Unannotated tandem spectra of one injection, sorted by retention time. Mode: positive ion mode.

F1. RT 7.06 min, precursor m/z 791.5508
mz,intensity
397.2343,5
415.2527,43
416.2509,10
433.2630,58
434.2679,12
451.2740,100
452.2819,24
453.2807,7
791.5519,52

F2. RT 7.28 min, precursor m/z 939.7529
mz,intensity
323.2570,7
339.2201,18
340.2215,5
345.2378,27
346.2467,4
357.2324,51
358.2374,12
375.2438,24
376.2494,6
639.4877,100
640.4905,52
641.4979,11
642.5137,4

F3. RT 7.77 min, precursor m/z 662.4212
mz,intensity
222.1092,18
311.3007,8
377.2078,8
462.2665,7
476.2630,19
477.2776,10
548.3419,9
589.3580,58
590.3604,20
591.3637,7
662.4183,100

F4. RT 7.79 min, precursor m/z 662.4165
mz,intensity
311.2959,38
476.2751,25
589.3613,33
662.4171,100

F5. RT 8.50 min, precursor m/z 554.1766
mz,intensity
73.0482,9
199.1325,13
207.0320,20
208.0307,6
223.0638,87
224.0649,16
225.0443,47
226.0445,12
267.0018,22
281.0522,33
282.0534,11
283.0404,4
285.0114,50
286.0092,15
287.0096,7
298.0838,7
298.3508,4
299.0606,73
300.0632,22
301.0561,8
302.0659,6
303.0228,5
311.2930,18
312.2965,6
341.0154,6
355.0699,100
356.0710,34
357.0661,20
359.0291,5
371.1024,14
373.0931,7
374.0875,5
550.6288,26
551.5680,5
551.6328,77
552.6376,18

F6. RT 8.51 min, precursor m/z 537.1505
mz,intensity
73.0474,15
91.0534,6
184.8892,8
207.0359,8
223.0652,32
224.0688,9
225.0427,37
256.2533,7
267.0003,33
281.0533,16
282.0557,6
282.2783,14
283.2849,6
285.0138,51
286.0087,9
299.0640,47
300.0599,14
301.0591,7
341.0110,5
355.0702,100
356.0719,29
357.0701,18
359.0410,5
363.1739,13
364.1802,5
371.0992,6
373.0943,6
497.2787,14

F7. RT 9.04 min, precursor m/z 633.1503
mz,intensity
73.0472,2
80.9508,1
147.0667,1
168.0603,1
223.0634,7
224.0646,2
225.0549,3
226.0627,1
227.0448,1
266.9998,2
268.9997,3
281.0537,1
282.0473,1
283.2676,2
285.0099,3
286.0109,2
287.0060,2
288.0073,1
299.0617,2
300.0616,2
301.0642,3
311.2963,3
341.0193,1
343.0175,1
355.0697,5
356.0715,6
357.0688,9
358.0688,3
359.0689,1
361.0277,2
362.0266,1
371.1019,1
372.1024,2
373.0982,2
430.0886,1
633.1495,100

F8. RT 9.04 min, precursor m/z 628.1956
mz,intensity
73.0478,4
147.0685,3
149.0445,5
167.0569,5
207.0315,5
223.0637,44
224.0652,8
225.0424,17
226.0437,5
267.0002,15
268.9925,3
281.0510,19
282.0500,4
285.0100,28
286.0074,7
297.0846,5
298.0848,4
299.0643,26
300.0641,11
301.0625,5
341.0213,9
342.0192,5
355.0704,100
356.0710,29
357.0690,18
358.0688,3
359.0275,19
360.0309,9
361.0259,6
371.1007,19
372.1092,5
373.0839,6
429.0854,7
430.0927,5
431.0816,3
445.1176,3

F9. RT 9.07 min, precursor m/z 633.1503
mz,intensity
162.9055,1
167.0571,1
223.0660,7
224.0655,2
225.0441,5
226.0462,1
227.0339,1
266.9987,2
268.9970,2
281.0471,1
283.0535,2
283.2630,3
285.0095,3
287.0076,2
288.0073,1
297.0880,1
299.0631,3
300.0587,1
301.0631,4
302.0695,2
309.2822,1
311.2955,2
343.0205,1
355.0703,5
356.0667,5
357.0674,13
358.0698,1
361.0283,2
373.0930,1
429.0888,1
431.0836,1
447.1206,1
633.1495,100

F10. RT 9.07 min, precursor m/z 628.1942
mz,intensity
73.0458,9
147.0667,5
149.0478,14
167.0583,5
207.0337,5
223.0646,64
224.0641,10
225.0463,25
226.0462,5
266.9992,19
268.0006,4
268.9939,5
281.0516,23
283.0500,4
285.0108,44
286.0100,11
287.0074,8
297.0833,6
299.0607,41
300.0641,6
301.0614,5
303.0212,4
341.0190,11
355.0693,100
356.0717,33
357.0694,28
358.0677,7
359.0277,22
360.0287,3
371.1015,16
372.1029,8
373.0942,5
429.0912,10
430.0971,4
445.1167,3
625.0253,5

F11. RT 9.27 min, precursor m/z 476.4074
mz,intensity
184.8866,7
249.0701,14
305.1308,15
306.1323,6
307.1135,5
361.1923,26
362.1939,12
417.2541,5
473.3373,12
476.4051,100

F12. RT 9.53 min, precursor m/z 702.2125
mz,intensity
73.0464,5
91.0586,4
149.0454,5
167.0554,5
223.0636,54
224.0647,13
225.0433,25
227.0399,4
266.9993,10
281.0516,32
282.0539,8
285.0108,28
286.0120,6
297.0809,7
298.0798,6
299.0626,37
300.0665,9
301.0611,6
341.0187,22
342.0200,8
343.0198,4
355.0706,100
356.0714,42
357.0677,19
358.0647,5
359.0284,42
360.0327,12
361.0292,6
371.1017,39
372.1039,13
373.1008,9
415.0365,4
429.0881,26
430.0918,12
431.0853,7
445.1219,12

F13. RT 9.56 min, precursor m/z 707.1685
mz,intensity
149.0463,2
150.0479,1
223.0670,3
224.0691,1
225.0423,2
226.0500,1
281.0530,2
282.0448,1
283.0511,1
285.0113,2
286.0118,2
287.0077,2
297.0847,1
298.0820,1
299.0609,2
300.0601,3
301.0618,3
302.0618,2
343.0159,2
355.0709,5
356.0709,3
357.0686,7
358.0739,2
359.0299,1
360.0272,1
361.0308,3
362.0218,1
363.0165,1
372.1027,1
373.1002,3
374.1051,1
429.0946,1
430.0931,1
431.0833,2
432.0884,1
707.1689,100

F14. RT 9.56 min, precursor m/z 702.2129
mz,intensity
73.0486,8
147.0683,7
149.0465,14
167.0535,9
207.0317,6
223.0640,57
225.0445,22
226.0467,6
239.0934,6
266.9990,18
268.0018,5
281.0543,22
282.0555,5
284.8130,5
285.0100,38
287.0096,7
297.0851,16
299.0632,43
300.0641,7
301.0559,6
341.0229,15
342.0164,9
343.0180,8
355.0723,100
356.0716,34
357.0660,21
358.0694,7
359.0293,33
360.0288,14
361.0302,9
371.0998,27
372.1049,10
373.1063,8
429.0916,25
430.0884,18
445.1183,8

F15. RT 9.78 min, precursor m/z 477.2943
mz,intensity
80.9491,5
147.1140,4
251.0485,4
253.0423,100
254.0445,15
259.0567,4
271.0535,12
309.1060,66
310.1084,6
365.1714,17
366.1683,6
367.1668,4
461.2664,6
474.3465,5
475.2508,4
475.3095,5

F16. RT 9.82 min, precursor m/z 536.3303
mz,intensity
223.0732,4
253.0428,28
254.0455,4
256.2652,5
281.2970,17
282.2402,5
282.2803,100
283.2805,23
299.3074,17
309.1059,39
310.1113,13
318.7944,7
363.7851,4
365.1698,47
366.1723,12
408.7900,7
421.2278,10
422.2364,5
426.8004,9
471.7916,4
499.2721,22

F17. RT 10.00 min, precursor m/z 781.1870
mz,intensity
167.0583,2
223.0664,4
224.0657,2
225.0494,3
266.9968,3
268.9966,2
281.0522,2
282.0485,2
283.0448,3
285.0065,2
286.0107,1
287.0090,3
297.0858,2
299.0659,7
300.0612,3
301.0618,4
341.0226,3
342.0196,2
343.0218,1
355.0710,12
356.0707,11
357.0670,11
358.0652,5
359.0318,5
359.0693,1
360.0285,4
361.0258,4
371.0968,4
372.1049,4
373.0965,4
374.0987,2
429.0900,2
430.0915,2
431.0878,4
446.1220,1
781.1877,100

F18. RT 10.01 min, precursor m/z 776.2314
mz,intensity
73.0470,5
149.0450,11
167.0555,10
207.0334,5
223.0651,30
224.0658,4
225.0433,12
267.0022,9
268.0023,5
281.0511,22
285.0119,21
286.0092,6
287.0096,5
297.0808,8
299.0616,37
300.0641,11
301.0591,7
341.0176,20
342.0172,13
355.0697,100
356.0711,43
357.0669,28
358.0732,4
359.0285,41
360.0277,12
361.0251,5
371.1021,33
372.1006,16
373.0886,6
415.0342,7
429.0877,27
430.0907,10
431.0857,6
445.1200,7
446.1174,5
503.1041,4

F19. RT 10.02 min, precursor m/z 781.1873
mz,intensity
147.0664,2
149.0464,2
207.0303,2
223.0647,4
224.0643,3
225.0483,2
226.0517,2
266.9987,3
281.0511,4
282.0522,2
285.0117,4
286.0130,3
287.0061,3
299.0657,11
300.0616,6
301.0587,3
342.0201,3
343.0146,2
355.0709,15
356.0700,10
357.0717,12
358.0673,5
359.0295,4
360.0363,4
361.0255,7
371.1067,3
372.1078,3
373.0995,2
375.0810,2
430.0893,4
431.0871,5
432.0859,1
447.1174,2
505.1037,2
588.5583,1
781.1865,100

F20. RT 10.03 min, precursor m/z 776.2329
mz,intensity
73.0481,5
147.0649,5
149.0464,13
223.0639,39
224.0611,9
225.0434,9
267.0005,13
281.0525,25
282.0581,5
285.0105,19
286.0106,6
297.0853,12
298.0845,5
299.0618,42
300.0716,6
301.0614,9
303.0170,4
341.0191,15
342.0158,8
355.0701,100
356.0712,40
357.0668,23
359.0265,31
360.0255,9
361.0298,7
371.1001,34
372.1007,8
373.0930,10
415.0339,5
429.0880,22
430.0907,9
431.0850,6
445.1193,10
447.1272,5
503.1079,5
505.1038,4

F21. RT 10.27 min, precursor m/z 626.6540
mz,intensity
283.2628,3
292.9385,3
301.0588,3
311.9475,3
332.9639,3
355.0712,7
393.9828,2
394.9785,6
415.9821,3
416.9779,4
475.9954,4
477.9872,5
478.9916,4
540.0051,5
541.0074,14
542.0153,10
559.0178,5
560.0186,3
622.0339,3
622.9510,3
623.0309,100
623.9448,3
624.0331,73
625.0382,11

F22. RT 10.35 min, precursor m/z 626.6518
mz,intensity
125.9903,2
190.9032,7
246.9228,3
267.9356,3
269.9339,4
312.9564,3
331.9542,4
332.9649,5
355.0689,2
356.0726,3
393.9627,3
394.9700,4
413.9729,2
415.9848,2
436.9929,2
457.0022,5
477.0000,6
477.9910,4
478.9906,6
540.0020,4
541.0079,17
542.0115,11
559.0154,7
560.0212,3
604.0447,3
622.0319,5
623.0297,100
624.0322,82
625.0403,9

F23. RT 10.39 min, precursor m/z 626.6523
mz,intensity
109.1005,2
190.9050,5
206.9713,3
245.9350,2
289.9331,4
290.9270,3
331.9583,4
332.9681,2
351.9634,2
355.0746,3
373.9684,3
393.9689,9
394.9765,4
413.9770,4
456.9908,4
457.9955,3
476.9947,3
477.9947,6
478.9931,7
540.0106,3
541.0087,19
542.0106,9
559.0167,5
560.0206,5
622.0247,6
623.0314,100
624.0352,76
625.0323,9

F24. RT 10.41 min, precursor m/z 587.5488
mz,intensity
558.0182,16
587.5473,100

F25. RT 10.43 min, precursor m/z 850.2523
mz,intensity
149.0457,4
167.0558,4
221.0826,4
223.0642,14
224.0674,3
225.0481,7
239.0959,4
266.9990,5
281.0501,12
282.0517,3
285.0108,14
297.0857,7
298.0807,3
299.0623,26
300.0619,5
301.0649,4
341.0178,15
342.0208,4
355.0697,100
356.0703,39
357.0685,18
358.0699,6
359.0292,28
360.0295,5
361.0275,5
371.1011,26
372.1022,13
373.0958,9
415.0394,5
416.0331,4
429.0884,18
430.0912,7
431.0882,6
445.1196,10
447.1187,4
503.1027,3

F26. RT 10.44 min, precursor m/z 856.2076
mz,intensity
149.0428,4
190.9033,8
223.0623,10
224.0659,3
225.0553,6
268.9882,3
281.0507,13
282.0516,3
283.0520,4
285.0100,6
287.0128,5
297.0755,4
299.0635,11
300.0593,9
301.0628,6
341.0139,3
343.0087,3
355.0700,26
356.0700,19
357.0678,37
358.0708,10
359.0269,9
359.0643,3
360.0276,7
361.0287,5
371.1009,10
372.0994,9
373.0982,15
415.0296,3
429.0898,7
430.0872,6
431.0904,8
432.0891,7
445.1233,4
448.1207,4
856.2067,100

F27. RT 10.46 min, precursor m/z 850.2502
mz,intensity
91.0580,3
147.0673,3
149.0452,6
167.0569,4
223.0644,24
225.0449,7
239.0944,4
266.9995,6
281.0510,12
282.0499,3
285.0102,14
286.0125,5
297.0826,6
298.0843,3
299.0606,27
300.0651,7
301.0617,3
341.0191,16
342.0215,4
355.0709,100
356.0705,32
357.0687,22
358.0672,5
359.0291,27
360.0261,7
361.0251,5
371.1012,40
372.1014,11
373.0957,10
429.0879,21
430.0895,8
431.0898,4
445.1196,9
446.1195,5
447.1183,3
503.1076,3

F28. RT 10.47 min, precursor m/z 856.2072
mz,intensity
190.9041,6
223.0645,13
225.0610,7
267.0009,4
268.9980,5
281.0506,5
283.0542,4
285.0092,5
286.0045,8
287.0043,4
299.0705,9
300.0601,10
301.0602,11
341.0171,6
343.0220,4
355.0707,34
356.0733,29
357.0708,32
358.0690,14
359.0291,6
359.0682,6
360.0323,5
361.0278,9
362.0361,4
371.0988,6
372.1036,10
373.1004,15
374.0974,7
375.1087,3
429.0894,5
430.0872,6
431.0902,11
432.0866,4
446.1281,4
447.1242,4
856.2090,100

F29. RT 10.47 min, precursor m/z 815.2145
mz,intensity
73.0478,12
147.0603,6
149.0451,15
150.0461,5
167.0560,7
190.9024,8
221.0854,26
225.0459,22
239.0957,38
240.0971,11
266.9991,20
281.0515,30
282.0564,5
285.0087,34
287.0101,7
299.0616,50
300.0638,14
341.0191,13
355.0695,100
356.0706,46
357.0683,17
358.0683,5
359.0245,27
360.0319,11
361.0273,8
374.0795,5
400.9868,8
415.0423,26
416.0393,15
420.9837,6
429.0864,10
503.0995,6

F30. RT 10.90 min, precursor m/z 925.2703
mz,intensity
73.0472,6
149.0475,8
223.0634,20
225.0432,9
239.0945,9
267.0041,4
281.0509,13
282.0546,5
285.0096,7
287.0029,4
297.0779,10
299.0623,27
300.0580,7
301.0669,6
341.0175,14
342.0197,9
343.0113,4
355.0703,100
356.0695,39
357.0664,30
358.0763,8
359.0298,40
360.0225,6
371.1026,62
372.1007,18
373.0981,14
415.0368,6
429.0875,34
430.0906,22
431.0848,10
432.0933,6
445.1208,18
447.1180,5
503.1140,6
922.0052,31
923.0049,9

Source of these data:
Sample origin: Acinonyx jubatus
Instrument: maXis
Study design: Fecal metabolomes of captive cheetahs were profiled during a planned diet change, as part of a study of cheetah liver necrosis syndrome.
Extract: 50% methanol
Method: C18 UHPLC, maXis Q-TOF, positive mode
Material: feces
Treatment: diet transition phase 3
Title: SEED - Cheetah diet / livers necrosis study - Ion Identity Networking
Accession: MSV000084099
